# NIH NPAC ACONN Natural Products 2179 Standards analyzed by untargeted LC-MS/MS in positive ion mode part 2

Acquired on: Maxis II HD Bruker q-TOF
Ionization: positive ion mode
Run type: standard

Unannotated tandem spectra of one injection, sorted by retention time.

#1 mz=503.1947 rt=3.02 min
159.087:464 261.129:477 279.139:999 335.169:458 337.140:410 381.146:415 409.164:591 425.172:477 453.153:608 485.174:485

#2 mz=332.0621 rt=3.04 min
202.032:465 203.039:289 214.032:68 215.039:148 271.028:70 286.054:83 299.026:80 314.049:999 315.053:142 332.060:143

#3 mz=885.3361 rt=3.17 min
223.150:78 251.144:129 367.153:188 385.166:189 395.149:241 397.165:87 413.161:87 425.160:123 443.171:999 444.176:193

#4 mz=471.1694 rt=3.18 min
183.115:46 263.142:46 275.142:53 279.141:55 307.134:52 335.166:66 425.160:202 453.157:999 454.161:150 471.166:450

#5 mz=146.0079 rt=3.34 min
72.939:97 86.006:252 86.991:243 95.009:999 96.001:528 97.006:153 100.982:120 104.014:496 108.960:117 124.992:111

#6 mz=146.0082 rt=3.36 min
71.922:164 86.004:971 86.992:734 95.009:999 95.997:248 99.003:211 101.000:229 104.014:522 106.975:310 116.008:337

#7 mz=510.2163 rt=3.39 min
300.086:746 301.090:144 340.116:184 342.098:669 384.109:706 385.112:87 426.195:121 466.227:149 468.200:296 510.215:999

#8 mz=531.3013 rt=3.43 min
107.087:716 111.081:468 123.081:372 135.080:999 161.100:347 175.113:543 309.183:462 449.268:438 467.279:441 531.302:785

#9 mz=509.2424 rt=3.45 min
136.045:91 170.096:102 240.102:219 381.147:78 387.186:71 403.214:155 455.210:100 473.167:66 473.220:999 474.225:272

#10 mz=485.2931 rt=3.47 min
93.073:120 111.082:111 119.086:124 133.101:112 145.101:193 159.116:112 175.112:999 203.107:414 204.100:105 311.203:104

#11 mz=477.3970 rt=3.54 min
93.069:196 95.086:999 105.071:207 107.088:303 109.101:177 133.101:254 203.176:260 221.193:233 239.208:277 341.173:201

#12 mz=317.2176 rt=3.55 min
79.021:999 84.960:271 85.077:138 95.088:86 146.004:69 162.952:99 180.986:127 198.996:70 203.180:75 257.027:87

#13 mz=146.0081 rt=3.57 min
77.988:423 86.993:309 87.995:279 88.966:296 95.008:781 104.014:999 116.885:195 116.909:291 117.005:429 125.012:193

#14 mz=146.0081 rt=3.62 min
70.957:230 80.007:307 86.992:599 95.009:999 95.998:510 100.943:213 110.947:206 123.995:275 134.919:303 136.960:289

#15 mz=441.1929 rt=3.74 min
156.102:28 171.100:26 180.986:26 201.055:32 213.090:24 216.076:814 217.080:72 219.059:31 231.098:41 441.189:999

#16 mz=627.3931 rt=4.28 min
153.088:29 264.167:35 327.194:43 497.287:128 498.286:29 591.368:172 592.376:42 609.379:178 610.381:57 627.390:999

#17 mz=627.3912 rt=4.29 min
153.088:29 264.168:31 327.195:28 371.183:21 497.288:161 498.292:52 591.369:47 592.371:21 609.380:62 627.390:999

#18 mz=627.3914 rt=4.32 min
153.089:34 264.168:37 265.176:10 327.191:16 371.182:15 497.291:242 498.292:52 591.368:14 609.380:26 627.390:999

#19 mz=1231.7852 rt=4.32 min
153.089:26 264.169:40 327.188:13 453.301:12 497.290:180 498.289:51 627.293:18 627.389:999 628.392:330 629.395:59

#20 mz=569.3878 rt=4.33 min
93.071:348 109.101:999 121.102:290 137.097:707 143.085:285 157.099:277 169.123:571 173.132:283 209.152:475 537.358:615

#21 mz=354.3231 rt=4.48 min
79.022:546 99.065:652 115.058:295 117.075:630 161.101:554 170.122:329 295.279:492 296.289:604 331.299:999 349.312:427

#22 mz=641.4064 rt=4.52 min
177.087:44 178.092:24 221.077:19 261.176:14 278.186:115 327.200:22 371.189:32 609.374:16 623.384:12 641.406:999

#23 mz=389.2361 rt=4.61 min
93.069:313 123.083:321 127.040:999 129.069:506 133.099:581 143.085:358 145.100:856 151.110:319 157.098:467 389.233:530

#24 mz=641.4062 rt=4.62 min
177.088:84 278.183:33 371.188:45 443.241:245 444.240:47 569.305:77 591.369:65 623.393:107 624.400:36 641.403:999

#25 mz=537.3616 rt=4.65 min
107.085:226 145.101:159 157.102:242 159.081:183 159.117:260 173.131:222 191.106:192 211.144:244 282.276:212 537.358:999

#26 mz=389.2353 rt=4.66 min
91.054:372 105.071:408 127.040:999 131.085:528 145.102:521 147.082:414 148.088:452 156.099:473 171.080:567 389.235:517

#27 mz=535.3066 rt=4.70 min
91.056:69 105.069:95 119.086:134 121.103:70 131.086:141 149.096:999 387.175:71 387.215:147 503.288:156 535.307:579

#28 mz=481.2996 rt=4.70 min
121.098:126 127.038:163 133.102:864 145.100:161 149.094:170 156.088:119 161.097:999 162.100:196 173.097:146 481.292:461

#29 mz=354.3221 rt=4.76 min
79.020:999 95.085:287 99.063:249 102.039:182 103.059:363 113.080:241 117.075:673 211.188:176 313.292:688 331.303:519

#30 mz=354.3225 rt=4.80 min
75.026:474 79.021:999 93.038:175 95.017:176 117.076:240 131.005:185 131.083:170 313.289:173 314.294:177 331.309:611
